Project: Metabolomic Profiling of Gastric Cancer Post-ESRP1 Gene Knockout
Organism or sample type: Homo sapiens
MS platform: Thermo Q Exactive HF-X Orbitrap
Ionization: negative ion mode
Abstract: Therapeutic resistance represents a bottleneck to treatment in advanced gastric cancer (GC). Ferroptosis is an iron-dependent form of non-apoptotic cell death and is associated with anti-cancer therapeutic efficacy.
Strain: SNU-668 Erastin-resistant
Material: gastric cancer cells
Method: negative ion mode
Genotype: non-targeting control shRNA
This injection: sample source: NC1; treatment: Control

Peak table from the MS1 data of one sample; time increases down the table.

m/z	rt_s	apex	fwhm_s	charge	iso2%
130.086	327	1.7e6	1	-	-
221.842	327	3.0e5	15	-	-
572.253	328	7.1e5	3	2	-
172.829	328	4.1e5	22	-	-
148.981	328	3.1e5	26	-	-
159.981	329	3.7e5	25	-	-
108.901	329	1.7e6	2	-	-
96.959	329	1.3e6	29	-	-
182.974	329	3.1e5	18	-	-
210.949	329	2.8e6	34	-	-
89.038	330	3.1e5	19	-	-
330.917	330	3.1e5	70	-	-
102.956	331	2.9e6	11	-	-
226.027	331	1.0e6	3	-	-
241.054	331	9.0e5	4	-	-
253.922	331	4.9e5	53	-	-
154.868	331	3.7e5	52	-	-
112.985	331	3.3e6	4	-	-
111.019	331	1.7e6	4	-	-
150.953	332	3.6e5	19	-	-
112.985	332	3.4e6	2	-	-
772.336	332	5.7e5	2	1	-
161.902	332	3.5e5	19	-	-
297.134	332	3.2e5	3	-	-
333.111	333	3.5e5	2	-	-
189.112	333	3.0e5	3	-	-
227.904	333	3.4e5	4	-	-
186.924	334	1.4e6	28	-	-
168.948	334	6.4e5	46	-	-
337.122	334	2.9e5	3	-	-
211.946	335	3.2e6	32	-	-
168.835	335	4.3e5	30	-	-
112.985	335	3.3e6	3	-	-
120.954	335	2.2e6	8	-	-
261.860	335	8.4e5	33	-	-
259.862	335	7.5e5	25	-	-
211.953	335	4.9e5	15	-	-
253.827	335	3.0e5	24	-	-
108.901	335	1.8e6	9	-	-
224.906	335	1.1e6	62	-	-
